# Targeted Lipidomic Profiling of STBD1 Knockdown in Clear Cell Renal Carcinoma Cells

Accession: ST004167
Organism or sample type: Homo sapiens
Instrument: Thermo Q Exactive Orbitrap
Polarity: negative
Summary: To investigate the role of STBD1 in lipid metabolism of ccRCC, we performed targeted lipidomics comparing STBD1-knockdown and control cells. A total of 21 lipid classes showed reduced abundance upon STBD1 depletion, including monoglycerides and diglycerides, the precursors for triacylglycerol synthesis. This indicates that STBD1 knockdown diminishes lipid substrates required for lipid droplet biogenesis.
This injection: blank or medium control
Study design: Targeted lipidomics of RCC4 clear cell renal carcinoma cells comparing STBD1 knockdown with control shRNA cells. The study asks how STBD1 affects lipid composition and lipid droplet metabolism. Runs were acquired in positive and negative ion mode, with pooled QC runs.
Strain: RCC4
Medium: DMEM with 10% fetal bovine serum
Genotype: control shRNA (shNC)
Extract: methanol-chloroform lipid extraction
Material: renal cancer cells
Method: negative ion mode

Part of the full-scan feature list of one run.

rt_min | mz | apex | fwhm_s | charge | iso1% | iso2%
9.72 | 257.2122 | 1.9e4 | 44 | - | - | -
9.74 | 988.4742 | 6.1e4 | 10 | - | - | -
9.74 | 793.5811 | 5.4e4 | 6 | - | - | -
9.74 | 860.5039 | 4.0e4 | 13 | - | - | -
9.74 | 241.9461 | 2.5e4 | 88 | - | - | -
9.74 | 1171.5323 | 2.5e4 | 8 | - | - | -
9.74 | 229.1079 | 2.1e4 | 86 | - | - | -
9.74 | 327.2178 | 1.7e4 | 18 | - | - | -
9.74 | 313.2021 | 1.4e4 | 16 | - | - | -
9.77 | 774.4831 | 1.1e5 | 8 | 1 | 33 | 34
9.77 | 842.4676 | 6.2e4 | 15 | 1 | 53 | 27
9.77 | 910.4565 | 3.3e4 | 10 | 1 | 59 | -
9.77 | 982.4588 | 3.3e4 | 15 | - | - | -
9.77 | 862.5970 | 3.1e4 | 12 | - | - | -
9.77 | 914.4704 | 3.1e4 | 12 | - | - | -
9.77 | 849.5860 | 2.7e4 | 8 | - | - | -
9.77 | 264.0303 | 2.3e4 | 15 | - | - | -
9.77 | 239.1651 | 2.1e4 | 15 | - | - | -
9.77 | 373.2233 | 2.1e4 | 36 | - | - | -
9.77 | 223.0976 | 1.4e4 | 13 | - | - | -
9.77 | 208.0974 | 1.2e4 | 16 | - | - | -
9.80 | 691.3014 | 3.6e4 | 7 | 1 | 64 | -
9.80 | 866.5933 | 3.6e4 | 21 | - | - | -
9.80 | 1460.0682 | 3.0e4 | 7 | - | - | -
9.80 | 845.6020 | 2.9e4 | 7 | - | - | -
9.80 | 227.1649 | 1.9e4 | 88 | - | - | -
9.82 | 970.5013 | 1.1e5 | 8 | 1 | 58 | -
9.82 | 824.4989 | 7.2e4 | 8 | - | - | -
9.82 | 896.5000 | 4.5e4 | 10 | - | - | -
9.82 | 964.4854 | 4.2e4 | 8 | - | - | -
9.82 | 299.2594 | 3.6e4 | 38 | - | - | -
9.82 | 248.9844 | 3.3e4 | 41 | - | - | -
9.82 | 1570.1035 | 2.9e4 | 13 | - | - | -
9.82 | 213.1492 | 2.7e4 | 21 | - | - | -
9.82 | 378.1533 | 2.5e4 | 17 | - | - | -
9.85 | 940.4849 | 9.8e4 | 12 | 1 | 50 | -
9.85 | 826.4995 | 6.8e4 | 7 | - | - | -
9.85 | 1038.4892 | 5.5e4 | 8 | - | - | -
9.85 | 892.4857 | 4.9e4 | 7 | - | - | -
9.85 | 840.5112 | 4.9e4 | 7 | - | - | -
9.85 | 924.5046 | 4.9e4 | 8 | - | - | -
9.85 | 1528.1312 | 4.7e4 | 7 | - | - | -
9.85 | 894.4877 | 4.2e4 | 10 | 1 | 85 | -
9.85 | 1001.4541 | 3.7e4 | 15 | - | - | -
9.85 | 1076.4580 | 3.7e4 | 11 | - | - | -
9.85 | 1506.8661 | 3.6e4 | 7 | 1 | 71 | -
9.85 | 1502.1168 | 3.6e4 | 13 | 1 | 90 | -
9.85 | 802.5954 | 2.0e4 | 23 | - | - | -
9.85 | 309.2073 | 2.0e4 | 39 | - | - | -
9.85 | 309.1711 | 1.7e4 | 15 | - | - | -
9.88 | 868.4857 | 1.1e5 | 11 | 1 | 64 | 65
9.88 | 1486.0835 | 9.6e4 | 8 | 1 | 100 | -
9.88 | 827.5183 | 8.6e4 | 10 | 1 | 56 | -
9.88 | 1508.0659 | 8.4e4 | 8 | 1 | 96 | -
9.88 | 741.5381 | 7.0e4 | 11 | - | - | -
9.88 | 928.5300 | 6.5e4 | 7 | 1 | 50 | -
9.88 | 1008.4720 | 6.4e4 | 10 | - | - | -
9.88 | 1397.7886 | 6.2e4 | 7 | - | - | -
9.88 | 712.5289 | 5.5e4 | 16 | 1 | 40 | -
9.88 | 1004.4610 | 4.9e4 | 15 | - | - | -
9.88 | 1576.0519 | 4.8e4 | 8 | - | - | -
9.88 | 213.1128 | 4.1e4 | 46 | - | - | -
9.88 | 887.4648 | 3.5e4 | 8 | - | - | -
9.88 | 1069.4399 | 3.2e4 | 10 | - | - | -
9.88 | 249.1686 | 3.2e4 | 7 | - | - | -
9.88 | 248.7796 | 3.1e4 | 7 | - | - | -
9.88 | 421.2270 | 2.9e4 | 15 | - | - | -
9.88 | 1072.4484 | 2.7e4 | 15 | - | - | -
9.88 | 387.2390 | 2.6e4 | 52 | - | - | -
9.88 | 209.0816 | 2.6e4 | 36 | - | - | -
9.88 | 344.1357 | 2.5e4 | 10 | - | - | -
9.88 | 281.2491 | 2.4e4 | 13 | - | - | -
9.88 | 963.4884 | 2.0e4 | 18 | - | - | -
9.91 | 903.5972 | 9.8e4 | 8 | 1 | 58 | -
9.91 | 936.4735 | 8.8e4 | 13 | 1 | 63 | 40
9.91 | 1082.4756 | 7.1e4 | 11 | 1 | 41 | -
9.91 | 227.0923 | 2.6e4 | 18 | - | - | -
9.91 | 207.1386 | 2.3e4 | 33 | - | - | -
9.91 | 1006.4605 | 2.3e4 | 12 | - | - | -
9.91 | 701.5120 | 1.8e4 | 16 | - | - | -
9.93 | 727.5473 | 3.2e4 | 11 | - | - | -
9.93 | 1076.5250 | 2.7e4 | 10 | - | - | -
9.93 | 1150.4659 | 2.5e4 | 28 | - | - | -
9.93 | 317.8304 | 1.7e4 | 39 | - | - | -
9.93 | 864.5337 | 1.6e4 | 20 | - | - | -
9.93 | 257.9389 | 1.6e4 | 16 | - | - | -
9.93 | 857.5331 | 1.3e4 | 10 | - | - | -
9.96 | 538.5207 | 1.1e5 | 8 | - | - | -
9.96 | 623.5370 | 9.4e4 | 6 | - | - | -
9.96 | 696.5081 | 6.3e4 | 6 | - | - | -
9.96 | 571.4977 | 6.2e4 | 6 | - | - | -
9.96 | 695.5043 | 2.8e4 | 6 | - | - | -
9.96 | 1365.9743 | 2.5e4 | 78 | - | - | -
9.96 | 646.8563 | 2.3e4 | 21 | - | - | -
9.99 | 864.6121 | 1.1e5 | 15 | 1 | 57 | -
9.99 | 943.7403 | 1.0e5 | 8 | 1 | 68 | 27
9.99 | 829.7638 | 8.7e4 | 8 | 1 | 53 | -
9.99 | 819.7340 | 8.4e4 | 7 | 1 | 53 | 42
9.99 | 610.5230 | 5.9e4 | 7 | - | - | -
9.99 | 846.7534 | 5.0e4 | 7 | - | - | -
9.99 | 932.6005 | 2.7e4 | 10 | - | - | -
9.99 | 688.5284 | 2.7e4 | 8 | - | - | -
9.99 | 343.2492 | 1.4e4 | 21 | - | - | -
9.99 | 342.2368 | 1.2e4 | 13 | - | - | -
9.99 | 317.9514 | 1.2e4 | 18 | - | - | -
10.01 | 792.5794 | 9.6e4 | 8 | - | - | -
10.01 | 738.5446 | 4.1e4 | 13 | 1 | 55 | -
10.01 | 898.5399 | 2.6e4 | 8 | - | - | -
10.01 | 485.3485 | 1.6e4 | 24 | - | - | -
10.01 | 333.9383 | 1.4e4 | 23 | - | - | -
10.04 | 832.5044 | 9.8e4 | 8 | 1 | 48 | -
10.04 | 1046.4942 | 9.7e4 | 6 | 1 | 46 | -
10.04 | 924.5958 | 6.9e4 | 13 | 1 | 71 | -
10.04 | 900.4918 | 5.8e4 | 8 | - | - | -
10.04 | 830.5548 | 5.0e4 | 12 | 1 | 62 | -
10.04 | 1114.4806 | 4.3e4 | 8 | - | - | -
10.04 | 968.4788 | 4.3e4 | 8 | - | - | -
10.04 | 810.6569 | 3.8e4 | 12 | - | - | -
10.04 | 972.4874 | 3.6e4 | 11 | - | - | -
10.04 | 859.5215 | 2.9e4 | 7 | - | - | -
10.04 | 1036.4665 | 2.9e4 | 12 | - | - | -
10.04 | 326.2209 | 2.6e4 | 90 | - | - | -
10.04 | 1108.4666 | 2.2e4 | 10 | - | - | -
10.04 | 956.5091 | 1.7e4 | 10 | - | - | -
10.07 | 954.5668 | 6.5e4 | 16 | 1 | 54 | -
10.07 | 924.5548 | 4.0e4 | 11 | 1 | 48 | -
10.07 | 992.5844 | 3.8e4 | 13 | - | - | -
10.07 | 229.9203 | 3.3e4 | 156 | - | - | -
10.07 | 808.5634 | 3.3e4 | 15 | - | - | -
10.07 | 812.6562 | 3.0e4 | 10 | - | - | -
10.07 | 844.7227 | 2.8e4 | 10 | - | - | -
10.07 | 876.5506 | 2.0e4 | 13 | - | - | -
10.07 | 226.9659 | 1.8e4 | 18 | - | - | -
10.07 | 1182.4703 | 1.8e4 | 20 | - | - | -
10.07 | 960.5159 | 1.5e4 | 20 | - | - | -
10.07 | 914.5271 | 1.4e4 | 7 | - | - | -
10.10 | 856.5685 | 9.8e4 | 11 | 1 | 40 | -
10.10 | 882.6232 | 7.6e4 | 18 | 1 | 58 | 19
10.10 | 838.5963 | 4.9e4 | 12 | 1 | 54 | -
10.10 | 792.5172 | 4.0e4 | 8 | - | - | -
10.10 | 215.8681 | 3.3e4 | 76 | - | - | -
10.10 | 1090.5408 | 2.1e4 | 16 | - | - | -
10.10 | 944.5372 | 1.8e4 | 7 | - | - | -
10.10 | 376.9039 | 1.8e4 | 20 | - | - | -
10.10 | 396.8911 | 1.7e4 | 26 | - | - | -
10.10 | 432.8652 | 1.2e4 | 10 | - | - | -
10.13 | 842.5964 | 1.1e5 | 7 | 1 | 47 | -
10.13 | 912.5950 | 6.9e4 | 11 | 1 | 66 | -
10.13 | 867.6319 | 4.7e4 | 28 | - | - | -
10.13 | 588.8978 | 4.3e4 | 28 | - | - | -
10.13 | 1022.5534 | 4.1e4 | 13 | 1 | 85 | -
10.13 | 980.5815 | 3.1e4 | 13 | 1 | 63 | -
10.13 | 992.5411 | 2.1e4 | 13 | - | - | -
10.13 | 222.8779 | 1.8e4 | 16 | - | - | -
10.13 | 1158.5285 | 1.6e4 | 11 | - | - | -
10.13 | 507.8762 | 1.5e4 | 19 | - | - | -
10.13 | 359.2079 | 1.5e4 | 24 | - | - | -
10.13 | 331.1767 | 1.2e4 | 10 | - | - | -
10.15 | 613.5166 | 9.8e4 | 7 | - | - | -
10.15 | 968.5432 | 5.9e4 | 15 | 1 | 48 | 35
10.15 | 1534.8980 | 4.5e4 | 7 | - | - | -
10.15 | 933.5720 | 3.2e4 | 10 | - | - | -
10.15 | 1048.5673 | 3.0e4 | 8 | - | - | -
10.15 | 1536.9054 | 2.3e4 | 7 | - | - | -
10.15 | 1001.5604 | 2.1e4 | 7 | - | - | -
10.15 | 1038.5384 | 1.7e4 | 11 | - | - | -
10.15 | 308.9164 | 1.7e4 | 18 | - | - | -
10.15 | 950.5669 | 1.7e4 | 8 | - | - | -
10.15 | 436.8773 | 1.6e4 | 57 | - | - | -
10.15 | 1565.9607 | 1.3e4 | 19 | - | - | -
10.18 | 900.5551 | 1.0e5 | 11 | 1 | 51 | 25
10.18 | 1440.8954 | 1.0e5 | 7 | 1 | 73 | -
10.18 | 959.5844 | 8.6e4 | 8 | 1 | 55 | -
10.18 | 1027.5726 | 4.4e4 | 7 | - | - | -
10.18 | 754.5529 | 4.4e4 | 18 | 1 | 50 | -
10.18 | 822.5387 | 2.9e4 | 11 | 1 | 57 | -
10.18 | 220.1465 | 2.8e4 | 16 | - | - | -
10.18 | 958.5176 | 2.2e4 | 11 | 1 | 63 | -
10.18 | 1026.5022 | 2.1e4 | 10 | - | - | -
10.18 | 892.6427 | 1.8e4 | 11 | - | - | -
10.18 | 950.6115 | 1.7e4 | 8 | - | - | -
10.18 | 239.1651 | 1.6e4 | 31 | - | - | -
10.18 | 322.9141 | 1.0e4 | 13 | - | - | -
10.21 | 704.5611 | 2.2e4 | 8 | - | - | -
10.21 | 861.5382 | 1.8e4 | 18 | - | - | -
10.21 | 932.5232 | 1.8e4 | 8 | - | - | -
10.21 | 962.5269 | 1.7e4 | 10 | - | - | -
10.21 | 281.1760 | 1.1e4 | 7 | - | - | -
10.23 | 980.5216 | 6.8e4 | 10 | 1 | 49 | -
10.23 | 913.5388 | 6.2e4 | 8 | - | - | -
10.23 | 730.5745 | 4.8e4 | 13 | - | - | -
10.23 | 1048.5087 | 3.4e4 | 11 | 1 | 67 | -
10.23 | 1036.5301 | 3.0e4 | 15 | - | - | -
10.23 | 248.9865 | 2.8e4 | 26 | - | - | -
10.23 | 704.5234 | 2.4e4 | 6 | - | - | -
10.23 | 1198.5219 | 2.4e4 | 6 | - | - | -
10.23 | 1116.4939 | 2.0e4 | 15 | 1 | 80 | -
10.23 | 1056.5275 | 1.8e4 | 9 | - | - | -
10.23 | 241.1081 | 1.4e4 | 44 | - | - | -
10.23 | 402.8854 | 1.2e4 | 13 | - | - | -
10.26 | 994.5586 | 9.8e4 | 15 | 1 | 62 | 24
10.26 | 780.5682 | 8.6e4 | 15 | 1 | 56 | -
10.26 | 1176.7629 | 6.8e4 | 8 | 1 | 76 | -
10.26 | 848.5553 | 5.9e4 | 19 | 1 | 61 | 53
10.26 | 1062.5462 | 5.3e4 | 10 | 1 | 61 | -
10.26 | 792.5544 | 4.1e4 | 13 | - | - | -
10.26 | 984.5283 | 4.1e4 | 11 | 1 | 65 | 51
10.26 | 1130.5344 | 3.0e4 | 16 | 1 | 61 | -
10.26 | 870.5626 | 2.9e4 | 6 | - | - | -
10.26 | 1052.5170 | 2.7e4 | 9 | - | - | -
10.26 | 988.5423 | 2.6e4 | 9 | - | - | -
10.26 | 656.8855 | 2.4e4 | 29 | - | - | -
10.26 | 205.8393 | 2.2e4 | 54 | - | - | -
10.26 | 904.5725 | 1.6e4 | 14 | - | - | -
10.26 | 444.8912 | 1.6e4 | 11 | - | - | -
10.26 | 223.8392 | 1.5e4 | 13 | - | - | -
10.26 | 375.8783 | 1.3e4 | 16 | - | - | -
10.29 | 1237.8144 | 9.3e4 | 6 | 1 | 67 | -
10.29 | 916.5426 | 4.6e4 | 13 | 1 | 63 | 62
10.29 | 742.5025 | 3.8e4 | 9 | - | - | -
10.29 | 920.5545 | 2.8e4 | 13 | - | - | -
10.29 | 231.9173 | 2.2e4 | 29 | - | - | -
10.29 | 213.0149 | 1.5e4 | 32 | - | - | -
10.29 | 253.1808 | 1.2e4 | 16 | - | - | -
10.31 | 904.5302 | 6.1e4 | 6 | 1 | 44 | -
10.31 | 633.5581 | 5.8e4 | 6 | - | - | -
10.31 | 801.5742 | 4.4e4 | 6 | - | - | -
10.31 | 826.5134 | 3.4e4 | 8 | - | - | -
10.31 | 307.8518 | 2.0e4 | 54 | - | - | -
10.31 | 783.5703 | 1.7e4 | 9 | - | - | -
10.31 | 328.1686 | 1.3e4 | 11 | - | - | -
10.31 | 225.1492 | 1.2e4 | 13 | - | - | -
10.31 | 394.8913 | 1.1e4 | 15 | - | - | -
10.34 | 798.5286 | 1.0e5 | 8 | 1 | 44 | -
10.34 | 866.6285 | 8.3e4 | 26 | - | - | -
10.34 | 301.1663 | 5.6e4 | 10 | - | - | -
10.34 | 866.5133 | 5.2e4 | 8 | 1 | 40 | -
10.34 | 952.5873 | 3.9e4 | 23 | 1 | 58 | -
10.34 | 934.5023 | 2.3e4 | 8 | - | - | -
10.34 | 1020.5733 | 2.1e4 | 19 | - | - | -
10.34 | 739.5486 | 2.1e4 | 15 | - | - | -
10.34 | 1265.9801 | 2.0e4 | 33 | - | - | -
10.34 | 512.1667 | 2.0e4 | 86 | - | - | -
10.34 | 299.9608 | 1.3e4 | 11 | - | - | -
10.37 | 972.4761 | 1.0e5 | 10 | 1 | 52 | -
10.37 | 826.4756 | 8.4e4 | 11 | 1 | 52 | 37
10.37 | 884.5999 | 7.0e4 | 21 | 1 | 57 | -
10.37 | 894.4632 | 6.8e4 | 10 | 1 | 45 | 30
10.37 | 785.5071 | 6.5e4 | 10 | - | - | -
10.37 | 1452.8948 | 5.9e4 | 6 | 1 | 91 | 50
10.37 | 830.4867 | 5.3e4 | 10 | 1 | 48 | -
10.37 | 966.4606 | 5.1e4 | 8 | - | - | -
10.37 | 962.4493 | 4.4e4 | 10 | 1 | 35 | -
10.37 | 824.5435 | 3.9e4 | 15 | 1 | 51 | -
10.37 | 898.4749 | 3.7e4 | 13 | 1 | 85 | -
10.37 | 908.5998 | 3.0e4 | 15 | - | - | -
10.37 | 325.8623 | 2.9e4 | 72 | - | - | -
10.37 | 853.4933 | 2.9e4 | 19 | - | - | -
10.37 | 800.4555 | 2.8e4 | 8 | - | - | -
10.37 | 763.3871 | 2.7e4 | 6 | - | - | -
10.37 | 1102.4360 | 2.4e4 | 11 | - | - | -
10.37 | 1030.4379 | 2.1e4 | 13 | - | - | -
10.37 | 870.6237 | 2.1e4 | 13 | - | - | -
10.37 | 921.4814 | 2.0e4 | 13 | - | - | -
10.37 | 327.8592 | 1.9e4 | 10 | - | - | -
10.37 | 788.5040 | 1.8e4 | 10 | - | - | -
10.37 | 1000.5026 | 1.8e4 | 13 | - | - | -
10.37 | 222.8778 | 1.8e4 | 16 | - | - | -
10.37 | 443.8657 | 1.7e4 | 21 | - | - | -
10.37 | 731.5773 | 1.7e4 | 16 | - | - | -
10.37 | 219.0871 | 1.6e4 | 37 | - | - | -
10.37 | 200.9396 | 1.2e4 | 13 | - | - | -
10.37 | 861.5952 | 1.2e4 | 15 | - | - | -
10.40 | 779.5775 | 1.0e5 | 10 | - | - | -
10.40 | 808.5031 | 9.8e4 | 10 | 1 | 80 | 38
10.40 | 876.4906 | 7.1e4 | 8 | 1 | 57 | -
10.40 | 835.5238 | 6.9e4 | 8 | - | - | -
10.40 | 1022.4950 | 6.6e4 | 8 | 1 | 65 | -
10.40 | 474.2862 | 5.7e4 | 10 | - | - | -
10.40 | 1040.4630 | 4.8e4 | 10 | 1 | 55 | -
10.40 | 944.4779 | 4.5e4 | 10 | - | - | -
10.40 | 880.5002 | 4.3e4 | 8 | 1 | 55 | 78
10.40 | 903.5095 | 4.1e4 | 10 | - | - | -
10.40 | 1090.4819 | 3.7e4 | 13 | 1 | 44 | -
10.40 | 948.4889 | 3.6e4 | 10 | 1 | 62 | -
10.40 | 338.1976 | 3.6e4 | 41 | - | - | -
10.40 | 784.5036 | 3.5e4 | 11 | - | - | -
10.40 | 1034.4472 | 3.1e4 | 10 | - | - | -
10.40 | 202.9392 | 2.8e4 | 70 | - | - | -
10.40 | 239.2095 | 2.6e4 | 6 | - | - | -
10.40 | 820.4852 | 2.6e4 | 8 | - | - | -
10.40 | 892.5297 | 2.6e4 | 10 | - | - | -
10.40 | 1084.4648 | 1.6e4 | 8 | - | - | -
10.42 | 980.5220 | 5.8e4 | 10 | - | - | -
10.42 | 834.5188 | 5.3e4 | 10 | - | - | -
10.42 | 279.8567 | 3.3e4 | 37 | - | - | -
10.42 | 1012.4641 | 3.2e4 | 8 | - | - | -
10.42 | 852.4866 | 2.9e4 | 10 | - | - | -
10.42 | 315.8335 | 2.7e4 | 52 | - | - | -
10.42 | 970.4897 | 2.7e4 | 8 | 1 | 93 | -
10.42 | 239.1286 | 2.6e4 | 68 | - | - | -
10.42 | 255.8221 | 2.4e4 | 67 | - | - | -
10.42 | 272.2314 | 1.6e4 | 19 | - | - | -
10.42 | 289.1294 | 1.4e4 | 37 | - | - | -
10.45 | 862.5185 | 9.2e4 | 11 | 1 | 52 | 34
10.45 | 962.6790 | 7.9e4 | 6 | - | - | -
10.45 | 930.5066 | 5.6e4 | 12 | 1 | 48 | 57
10.45 | 265.8509 | 3.2e4 | 70 | - | - | -
10.45 | 378.1538 | 2.8e4 | 23 | - | - | -
10.45 | 998.4939 | 2.5e4 | 8 | - | - | -
10.45 | 1066.4836 | 1.9e4 | 8 | - | - | -
10.45 | 253.1446 | 1.7e4 | 21 | - | - | -
10.45 | 823.7652 | 1.6e4 | 8 | - | - | -
10.48 | 1249.8153 | 6.5e4 | 6 | - | - | -
10.48 | 934.6559 | 3.7e4 | 13 | 1 | 68 | -
10.48 | 650.8683 | 2.5e4 | 28 | - | - | -
10.48 | 243.9529 | 2.5e4 | 44 | - | - | -
10.48 | 270.2157 | 2.0e4 | 98 | - | - | -
10.50 | 908.6389 | 9.4e4 | 11 | 1 | 62 | -
10.50 | 442.8941 | 4.1e4 | 15 | - | - | -
10.50 | 974.4956 | 3.0e4 | 13 | - | - | -
10.50 | 257.8192 | 2.4e4 | 42 | - | - | -
10.50 | 1042.4830 | 1.9e4 | 12 | - | - | -
10.50 | 308.9165 | 1.7e4 | 8 | - | - | -
10.50 | 976.6259 | 1.7e4 | 8 | - | - | -
10.53 | 838.5187 | 8.8e4 | 11 | 1 | 50 | 16
10.53 | 803.6292 | 7.6e4 | 10 | 1 | 46 | -
10.53 | 906.5080 | 4.9e4 | 13 | 1 | 50 | -
10.53 | 760.5064 | 2.9e4 | 11 | - | - | -
10.53 | 1082.6981 | 2.4e4 | 10 | - | - | -
10.53 | 504.8651 | 2.1e4 | 54 | - | - | -
10.53 | 296.8908 | 1.6e4 | 13 | - | - | -
10.53 | 646.8561 | 1.6e4 | 7 | - | - | -
10.53 | 572.8521 | 1.6e4 | 8 | - | - | -
10.56 | 1014.7099 | 8.0e4 | 7 | 1 | 71 | -
10.56 | 588.5133 | 7.5e4 | 7 | - | - | -
10.56 | 1010.5532 | 5.8e4 | 11 | 1 | 54 | -
10.56 | 796.5637 | 4.4e4 | 8 | 1 | 51 | 57
10.56 | 655.4972 | 3.6e4 | 10 | - | - | -
10.56 | 306.9377 | 3.3e4 | 57 | - | - | -
10.56 | 1078.5405 | 2.9e4 | 19 | 1 | 72 | -
10.56 | 946.4982 | 1.9e4 | 7 | - | - | -
10.56 | 373.2233 | 1.8e4 | 31 | - | - | -
10.56 | 257.1394 | 1.4e4 | 21 | - | - | -
10.59 | 942.5669 | 1.1e5 | 11 | 1 | 64 | 18
10.59 | 598.5421 | 1.1e5 | 7 | 1 | 47 | -
10.59 | 888.5344 | 7.9e4 | 8 | 1 | 54 | -
10.59 | 956.5222 | 4.0e4 | 10 | 1 | 52 | -
10.59 | 217.8652 | 2.8e4 | 50 | - | - | -
10.59 | 289.8856 | 2.6e4 | 75 | - | - | -
10.59 | 866.5481 | 2.1e4 | 8 | - | - | -
10.59 | 1146.5269 | 2.0e4 | 8 | - | - | -
10.59 | 313.2021 | 1.3e4 | 19 | - | - | -
10.61 | 846.5629 | 1.1e5 | 8 | 1 | 32 | -
10.61 | 914.5510 | 5.6e4 | 8 | - | - | -
10.61 | 982.5363 | 3.1e4 | 8 | - | - | -
10.61 | 230.9556 | 2.8e4 | 36 | - | - | -
10.61 | 1234.5144 | 2.3e4 | 16 | - | - | -
10.61 | 499.3644 | 2.1e4 | 81 | - | - | -
10.61 | 303.0917 | 1.9e4 | 13 | - | - | -
10.61 | 802.5633 | 1.6e4 | 8 | - | - | -
10.61 | 289.9320 | 1.3e4 | 19 | - | - | -
10.61 | 464.8791 | 1.3e4 | 8 | - | - | -
10.64 | 772.5859 | 8.5e4 | 13 | - | - | -
10.64 | 1031.5563 | 3.2e4 | 18 | - | - | -
10.64 | 1230.5019 | 2.6e4 | 16 | 1 | 48 | -
10.64 | 862.5584 | 2.4e4 | 10 | - | - | -
10.64 | 839.5617 | 2.1e4 | 13 | - | - | -
10.64 | 377.2729 | 2.1e4 | 80 | - | - | -
10.64 | 1214.1059 | 2.1e4 | 10 | - | - | -
10.64 | 1265.9817 | 2.0e4 | 32 | - | - | -
10.64 | 257.2123 | 1.7e4 | 49 | - | - | -
10.64 | 283.1554 | 1.4e4 | 11 | - | - | -
10.64 | 346.0183 | 1.4e4 | 16 | - | - | -
10.64 | 718.6470 | 1.3e4 | 16 | - | - | -
10.64 | 440.8895 | 1.3e4 | 19 | - | - | -
10.66 | 773.5893 | 7.3e4 | 10 | - | - | -
10.66 | 1172.5454 | 7.0e4 | 15 | 1 | 63 | -
10.66 | 917.5842 | 5.7e4 | 11 | 1 | 47 | -
10.66 | 962.5648 | 5.5e4 | 16 | 1 | 65 | -
10.66 | 1098.5390 | 5.1e4 | 15 | 1 | 65 | -
10.66 | 836.5416 | 4.5e4 | 8 | - | - | -
10.66 | 1240.5315 | 4.3e4 | 15 | - | - | -
10.66 | 985.5707 | 4.2e4 | 15 | 1 | 49 | -
10.66 | 1620.2151 | 3.6e4 | 10 | 1 | 108 | -
10.66 | 1688.2050 | 3.5e4 | 6 | 1 | 96 | 58
10.66 | 249.1381 | 3.5e4 | 13 | - | - | -
10.66 | 884.5693 | 3.4e4 | 13 | - | - | -
10.66 | 248.8100 | 3.3e4 | 13 | - | - | -
10.66 | 502.1382 | 3.1e4 | 24 | - | - | -
10.66 | 248.9836 | 3.0e4 | 23 | - | - | -
10.66 | 1159.5107 | 2.6e4 | 10 | 1 | 74 | -
10.66 | 1082.5583 | 2.6e4 | 10 | 1 | 68 | -
10.66 | 1756.1871 | 2.4e4 | 6 | 1 | 115 | -
10.66 | 871.6197 | 2.1e4 | 19 | - | - | -
10.66 | 904.5319 | 2.0e4 | 8 | - | - | -
10.66 | 341.2699 | 1.9e4 | 57 | - | - | -
10.66 | 379.2687 | 1.9e4 | 68 | - | - | -
10.66 | 327.2179 | 1.8e4 | 62 | - | - | -
10.66 | 255.1237 | 1.8e4 | 13 | - | - | -
